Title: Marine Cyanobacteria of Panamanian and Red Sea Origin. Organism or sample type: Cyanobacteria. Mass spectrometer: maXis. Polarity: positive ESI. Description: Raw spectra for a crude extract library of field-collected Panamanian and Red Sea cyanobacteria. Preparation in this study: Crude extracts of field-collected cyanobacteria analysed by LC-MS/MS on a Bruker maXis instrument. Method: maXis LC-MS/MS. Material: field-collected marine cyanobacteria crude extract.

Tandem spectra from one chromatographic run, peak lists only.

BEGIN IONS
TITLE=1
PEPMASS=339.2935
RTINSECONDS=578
121.104 5
123.116 6
135.118 11
139.108 7
155.148 6
165.129 7
167.150 7
265.252 19
319.298 10
324.288 5
337.238 9
337.322 16
339.291 100
END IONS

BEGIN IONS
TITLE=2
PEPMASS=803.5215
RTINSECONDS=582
107.086 18
133.094 16
135.115 18
167.068 18
173.132 17
184.073 100
191.111 17
192.100 15
193.063 19
263.184 19
273.028 16
273.108 18
281.059 18
283.265 25
283.301 19
284.259 36
289.061 20
308.179 39
313.274 16
376.312 21
400.237 16
401.299 67
402.306 35
416.319 19
445.291 45
446.287 23
446.344 18
461.387 18
476.820 20
605.871 18
668.472 22
684.274 18
723.471 17
783.532 16
801.514 21
801.977 16
END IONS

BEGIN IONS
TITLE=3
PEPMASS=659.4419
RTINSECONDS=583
107.049 9
149.060 17
159.080 10
161.079 14
163.113 23
164.113 10
205.126 7
219.176 22
241.174 6
267.122 100
268.127 23
269.133 7
271.113 7
323.187 68
324.187 23
379.241 14
379.285 9
381.250 6
415.177 27
426.234 8
433.185 17
434.185 13
435.188 8
471.239 11
472.240 11
489.246 54
490.252 13
491.255 9
527.298 16
528.310 21
545.311 76
546.313 25
583.365 9
596.149 7
657.443 10
659.434 74
END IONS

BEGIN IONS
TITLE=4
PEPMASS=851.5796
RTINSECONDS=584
112.073 8
121.100 5
147.118 6
169.091 12
171.123 5
172.071 7
184.075 11
189.077 17
195.077 7
229.204 7
242.138 6
252.133 6
255.191 7
265.136 7
269.173 5
282.181 5
284.266 9
295.168 6
351.227 5
377.209 5
401.291 5
413.266 7
422.265 6
424.282 7
457.201 5
465.354 5
471.304 8
489.318 5
532.788 9
549.503 7
847.509 7
847.601 10
848.516 5
849.278 5
849.535 13
851.571 100
END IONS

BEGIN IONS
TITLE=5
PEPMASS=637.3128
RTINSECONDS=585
131.084 6
147.116 16
148.116 5
171.139 5
185.153 15
219.175 6
239.048 7
257.060 9
260.997 5
301.171 5
337.023 39
339.026 5
345.173 7
393.086 43
394.093 11
395.086 8
409.250 4
413.057 8
419.071 6
448.358 4
461.304 6
469.122 11
474.289 4
525.174 7
526.175 10
527.184 6
559.395 4
581.242 26
582.249 19
583.252 4
634.275 4
635.429 14
637.307 100
END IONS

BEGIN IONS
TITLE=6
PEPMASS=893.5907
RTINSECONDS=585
185.158 49
217.079 28
279.102 58
309.278 53
334.164 33
421.254 41
422.256 48
487.010 42
502.310 53
504.325 48
889.620 91
890.326 47
890.551 33
891.579 100
END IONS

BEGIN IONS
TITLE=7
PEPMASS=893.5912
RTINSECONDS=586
109.100 51
141.152 53
155.095 56
167.104 60
185.155 100
186.105 57
186.156 46
230.190 61
231.134 44
237.141 40
259.078 60
267.165 57
285.135 53
288.164 46
309.285 49
331.192 38
377.262 66
421.261 61
423.340 43
457.216 43
487.288 41
501.324 50
504.320 47
505.312 50
507.267 51
525.354 89
537.136 38
553.285 59
889.615 72
890.474 58
890.622 52
891.409 59
891.458 78
891.567 60
891.619 88
END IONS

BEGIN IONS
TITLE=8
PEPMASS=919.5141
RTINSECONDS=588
158.102 18
165.105 18
176.109 14
177.096 17
177.164 23
185.156 40
186.154 27
309.278 45
403.158 100
404.158 20
406.286 24
425.297 13
431.298 13
450.097 16
495.303 14
507.292 18
528.311 24
637.304 14
873.457 86
874.456 41
875.464 31
915.609 29
916.478 21
916.655 38
917.573 32
917.657 44
END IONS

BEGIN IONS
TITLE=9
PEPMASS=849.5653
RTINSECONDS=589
111.046 13
123.075 7
129.055 4
145.102 8
157.101 5
185.150 13
189.081 7
191.112 8
211.148 7
229.192 6
245.122 4
264.123 4
265.142 4
309.277 4
344.053 5
379.277 5
413.261 6
421.258 9
423.272 6
426.219 4
457.232 4
489.330 7
535.338 4
537.394 6
637.306 6
645.403 4
663.475 5
677.392 6
678.391 7
804.292 7
845.610 5
847.423 7
847.528 9
847.617 6
847.987 4
849.553 100
END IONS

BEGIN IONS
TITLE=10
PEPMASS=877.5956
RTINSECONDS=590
133.095 4
184.078 11
186.155 6
309.271 6
310.277 5
421.271 5
427.181 4
467.275 5
663.358 6
860.500 5
873.572 7
873.640 8
874.431 9
874.547 10
875.500 6
875.573 6
877.585 100
END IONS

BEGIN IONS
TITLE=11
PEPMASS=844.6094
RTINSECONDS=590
109.094 11
185.154 100
186.157 19
319.304 14
335.260 14
371.253 11
372.249 16
425.282 14
428.215 16
442.202 9
451.316 13
453.189 11
457.293 17
526.293 9
531.236 14
533.186 16
581.229 22
659.294 17
807.853 17
END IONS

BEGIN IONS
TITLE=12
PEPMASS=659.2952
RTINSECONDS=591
105.072 4
152.066 5
157.103 5
201.057 4
251.046 17
252.053 4
313.269 4
335.211 3
345.239 4
347.261 4
391.204 5
443.265 4
637.309 4
638.300 4
639.301 3
641.421 4
641.533 5
657.426 5
657.508 5
659.287 100
END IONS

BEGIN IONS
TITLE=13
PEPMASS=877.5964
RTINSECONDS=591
143.109 43
146.122 44
189.060 28
191.140 37
310.277 50
335.225 40
389.180 29
425.280 31
425.343 44
504.303 54
509.310 63
560.346 31
581.243 59
797.524 53
873.566 100
873.626 34
874.548 80
875.494 50
875.649 37
END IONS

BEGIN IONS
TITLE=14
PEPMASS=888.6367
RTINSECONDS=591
133.084 6
173.032 6
185.154 100
186.158 11
207.136 6
250.185 8
273.202 8
297.152 6
347.069 4
425.287 8
504.307 7
637.299 4
885.492 4
885.583 4
886.471 6
888.625 36
END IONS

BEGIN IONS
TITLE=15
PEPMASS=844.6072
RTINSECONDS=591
159.081 10
185.094 4
185.153 100
186.155 21
213.134 5
217.137 7
237.163 9
242.132 5
373.254 7
413.323 5
422.253 4
425.287 12
457.297 4
525.284 7
527.301 7
659.289 4
659.775 6
762.491 4
841.436 6
842.554 4
844.595 39
END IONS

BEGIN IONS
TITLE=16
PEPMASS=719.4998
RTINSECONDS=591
95.092 53
147.117 65
184.070 87
195.111 47
205.159 35
249.170 49
267.119 50
283.267 33
286.143 42
323.246 49
331.182 53
335.211 40
348.300 54
351.727 52
393.087 37
406.274 42
560.398 51
659.281 52
665.791 49
700.388 37
716.452 37
717.440 100
717.789 42
END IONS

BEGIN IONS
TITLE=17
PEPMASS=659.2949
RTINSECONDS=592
109.064 4
145.102 4
147.124 5
149.067 4
162.139 4
164.074 5
170.048 4
181.125 4
184.085 4
185.130 5
196.993 4
213.100 6
231.150 4
241.094 5
251.047 17
251.090 5
252.041 4
257.190 4
269.168 4
277.190 4
308.187 5
325.985 4
337.027 5
345.232 4
347.257 5
391.174 8
392.170 4
393.079 5
582.240 5
583.243 4
639.318 7
648.403 4
656.424 5
657.345 5
657.419 8
659.289 100
END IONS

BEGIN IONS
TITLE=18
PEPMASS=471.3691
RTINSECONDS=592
131.085 5
145.117 4
182.101 4
253.130 5
298.124 3
299.173 4
309.280 11
412.219 3
469.293 3
469.790 6
471.364 100
END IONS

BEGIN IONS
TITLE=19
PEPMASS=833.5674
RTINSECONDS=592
184.075 5
185.150 6
240.129 6
242.204 6
310.272 8
339.118 4
348.183 4
366.201 4
395.289 4
437.320 5
441.284 4
497.351 4
581.238 7
659.265 4
829.450 5
829.519 6
829.585 6
831.536 4
833.557 100
END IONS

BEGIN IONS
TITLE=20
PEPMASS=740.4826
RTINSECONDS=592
184.074 11
195.116 7
236.147 6
249.162 7
253.076 6
271.084 6
318.151 7
335.219 17
336.221 5
339.194 4
347.259 9
425.279 9
427.188 4
427.246 6
429.173 9
469.308 5
531.847 8
548.239 4
637.361 5
638.303 4
651.482 10
681.489 41
682.499 24
737.451 5
738.465 7
738.534 8
738.622 11
740.475 100
END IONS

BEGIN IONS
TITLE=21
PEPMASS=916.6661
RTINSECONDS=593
111.044 10
132.063 16
133.085 20
218.164 17
239.063 16
267.071 16
280.223 15
304.828 16
309.208 19
309.279 100
310.280 40
311.288 18
329.192 11
343.198 15
403.159 96
404.169 11
431.290 18
432.275 10
523.353 12
526.176 11
533.194 13
743.346 15
851.487 16
873.467 53
874.461 60
875.466 13
913.392 12
913.577 10
916.661 72
END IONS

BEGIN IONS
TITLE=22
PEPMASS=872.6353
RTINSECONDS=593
184.077 27
185.154 37
203.146 27
218.059 22
231.141 29
239.150 28
309.283 100
310.281 55
373.121 34
381.236 28
397.095 20
418.288 25
525.169 25
711.255 26
869.470 29
END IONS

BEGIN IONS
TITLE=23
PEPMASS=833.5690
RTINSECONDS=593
95.082 3
149.107 3
151.114 3
184.075 5
191.106 4
197.139 2
233.155 2
241.191 3
291.190 2
309.283 6
310.281 2
348.156 3
425.285 3
428.283 2
457.300 2
506.332 2
524.343 3
652.367 3
745.421 3
829.517 4
829.611 3
830.519 4
830.585 4
830.629 4
830.733 3
831.415 3
831.517 3
831.550 3
833.560 100
END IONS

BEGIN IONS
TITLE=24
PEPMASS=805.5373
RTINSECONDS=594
116.056 2
130.084 3
149.814 3
166.062 3
184.073 6
185.155 8
186.159 3
220.129 2
235.159 3
261.083 3
308.182 4
311.261 3
335.257 3
345.238 4
365.181 4
401.302 15
413.179 3
413.268 3
417.276 4
418.293 6
419.283 3
425.292 2
445.293 8
446.310 5
447.289 4
461.295 3
591.005 2
668.483 2
684.487 2
685.495 2
687.503 3
801.570 3
802.565 6
803.508 6
803.606 2
805.528 100
END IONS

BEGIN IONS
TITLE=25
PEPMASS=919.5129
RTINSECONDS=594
133.086 17
169.090 21
287.124 12
291.267 13
309.279 91
310.285 43
369.243 19
403.156 100
404.153 15
495.310 19
533.238 20
561.271 19
603.387 13
637.316 23
639.343 12
677.977 16
873.465 37
874.450 14
915.491 15
916.655 86
917.559 16
917.656 46
END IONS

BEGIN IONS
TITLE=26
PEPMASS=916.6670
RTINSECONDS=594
109.099 25
133.083 34
165.130 23
216.151 24
265.254 19
282.141 18
309.279 100
310.283 42
340.260 24
403.157 55
404.160 27
433.272 18
441.273 23
464.824 25
513.367 24
597.405 24
600.277 16
628.502 19
629.403 19
638.311 22
697.390 24
699.364 22
700.374 16
753.443 18
789.978 16
850.565 25
873.445 25
875.468 24
913.390 17
END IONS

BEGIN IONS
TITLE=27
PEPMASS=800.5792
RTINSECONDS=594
135.124 5
147.115 8
184.074 11
185.153 100
186.158 8
187.159 6
195.141 9
235.827 6
263.134 4
266.146 8
337.182 6
340.280 4
374.136 4
401.305 10
523.383 5
637.310 6
638.119 6
668.481 4
782.841 6
797.390 4
797.458 4
798.546 8
798.632 6
800.568 42
END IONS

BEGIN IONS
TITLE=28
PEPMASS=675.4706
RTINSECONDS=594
129.055 6
147.117 9
184.129 4
225.093 5
225.158 6
261.100 4
266.220 7
267.112 4
275.204 5
295.110 6
306.162 4
307.155 6
333.208 5
335.220 7
337.024 8
347.261 5
351.232 5
357.214 4
393.089 16
394.093 6
469.120 8
470.135 6
525.176 16
542.194 6
556.349 6
581.242 21
582.244 15
611.375 4
626.479 7
637.305 50
638.315 15
640.440 4
657.383 6
673.341 4
673.458 7
675.465 100
END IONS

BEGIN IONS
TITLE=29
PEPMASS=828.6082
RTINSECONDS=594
99.041 11
133.084 8
141.089 7
151.060 5
184.074 13
184.138 7
185.154 100
186.155 23
237.172 5
273.202 8
305.189 9
309.279 34
310.276 7
317.240 9
318.220 7
331.296 7
359.139 5
359.231 7
412.200 4
475.202 7
504.323 9
548.375 7
659.296 8
747.390 9
807.547 6
825.467 8
825.577 5
826.337 7
826.405 12
826.582 7
END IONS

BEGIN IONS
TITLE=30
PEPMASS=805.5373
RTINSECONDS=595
46.921 1
124.997 2
133.073 1
184.074 2
185.079 2
185.155 3
186.153 1
219.064 1
308.186 1
309.273 2
315.231 2
335.249 2
343.699 1
356.977 1
401.300 3
413.179 3
415.196 1
417.295 2
418.291 3
421.259 1
425.283 1
443.181 1
445.296 3
488.298 1
488.825 1
533.312 2
549.676 1
659.299 2
660.280 1
728.509 1
801.571 2
802.513 2
802.588 1
803.511 1
803.570 2
805.528 100
END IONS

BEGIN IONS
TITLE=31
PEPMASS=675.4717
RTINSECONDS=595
90.929 6
109.098 4
147.114 4
159.079 5
165.125 9
197.136 8
209.072 6
228.050 4
286.144 6
311.264 4
319.207 5
334.145 7
337.030 9
338.019 9
347.269 8
363.182 5
365.192 7
393.087 16
404.235 6
425.243 5
469.122 6
525.183 37
526.176 8
581.240 32
582.244 17
582.500 4
624.696 6
637.308 89
638.304 32
639.298 8
658.422 6
672.453 7
673.427 18
673.446 14
673.521 7
675.466 100
END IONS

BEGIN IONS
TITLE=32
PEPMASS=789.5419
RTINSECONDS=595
157.088 4
216.146 4
252.118 5
292.195 4
335.251 4
394.083 7
397.210 4
399.211 4
401.312 6
403.284 5
418.298 7
434.200 8
457.309 5
472.303 9
472.799 8
501.259 6
551.015 5
581.240 7
628.396 4
637.302 5
675.837 6
684.512 4
785.451 5
786.467 9
786.512 5
786.571 5
787.440 5
787.496 4
789.532 100
END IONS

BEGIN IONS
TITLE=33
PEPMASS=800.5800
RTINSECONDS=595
110.975 6
137.132 6
184.074 10
185.154 100
186.159 16
286.170 5
295.224 6
322.151 6
386.070 6
390.330 6
392.237 4
401.289 4
419.169 6
468.259 6
580.329 6
581.233 4
637.310 5
659.309 7
719.485 7
756.558 4
798.442 8
800.572 76
END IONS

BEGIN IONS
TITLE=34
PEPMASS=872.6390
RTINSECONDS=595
96.050 15
133.088 8
184.071 9
239.125 8
241.104 12
283.137 10
309.280 100
310.284 40
353.307 12
391.167 7
407.163 13
477.327 12
518.271 8
552.818 13
553.296 8
581.245 8
637.308 11
641.400 10
659.289 10
807.541 11
855.618 13
869.517 7
872.632 82
END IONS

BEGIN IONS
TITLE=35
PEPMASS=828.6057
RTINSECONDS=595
119.085 5
133.086 7
149.060 7
152.089 7
161.132 6
184.081 7
185.154 100
186.154 16
187.162 10
217.087 6
309.198 4
309.278 42
310.284 19
317.232 13
361.249 4
364.176 6
367.167 5
381.314 7
406.341 6
467.362 6
504.320 8
511.345 5
516.333 11
581.242 8
625.346 4
637.300 4
643.410 7
659.281 7
746.393 5
811.567 4
825.443 6
825.559 6
826.327 5
826.443 4
828.602 22
END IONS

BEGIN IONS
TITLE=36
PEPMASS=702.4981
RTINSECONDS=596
220.125 2
308.185 11
334.197 2
401.303 8
408.677 2
417.297 3
418.298 3
445.292 4
461.315 2
570.380 3
658.858 2
659.288 100
660.292 46
661.292 12
662.296 3
665.275 3
668.485 3
669.495 2
672.780 2
674.817 2
677.302 3
684.488 2
700.454 2
702.492 14
END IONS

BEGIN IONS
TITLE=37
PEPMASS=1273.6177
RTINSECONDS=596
393.086 2
525.181 4
581.242 53
582.246 15
583.252 3
637.305 100
638.309 40
639.313 12
640.310 3
1273.604 10
END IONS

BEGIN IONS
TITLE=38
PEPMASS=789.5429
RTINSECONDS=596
107.084 3
147.117 2
151.143 2
152.119 3
157.082 2
161.102 3
177.091 2
184.069 6
185.057 3
191.065 4
263.182 3
309.277 5
310.290 3
317.212 3
325.198 3
335.255 3
337.012 2
445.299 2
457.321 3
469.251 3
469.363 3
472.300 3
547.123 3
581.241 2
610.477 3
627.466 2
638.301 3
659.282 5
709.408 2
785.437 3
785.485 3
785.592 2
786.472 4
786.580 2
787.471 3
789.533 100
END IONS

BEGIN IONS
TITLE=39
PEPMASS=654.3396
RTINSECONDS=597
147.116 4
148.121 4
153.167 4
195.064 3
211.117 3
239.045 7
245.144 4
267.131 3
283.263 3
295.108 7
311.252 3
313.275 4
314.276 3
317.209 3
337.025 20
361.230 3
393.089 22
394.093 8
402.298 5
413.052 5
469.116 10
525.181 26
526.181 8
526.400 3
527.189 5
561.426 3
581.242 41
582.247 17
583.246 6
635.446 4
637.305 100
637.454 3
638.307 42
639.311 15
651.406 3
652.364 6
END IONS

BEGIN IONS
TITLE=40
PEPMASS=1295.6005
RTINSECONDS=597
581.235 2
637.304 12
638.304 7
653.452 3
654.332 4
655.445 2
657.424 3
659.288 100
659.450 3
659.774 3
660.292 35
661.297 8
661.468 2
975.446 3
975.953 3
977.436 5
978.942 2
1292.657 2
1295.583 11
END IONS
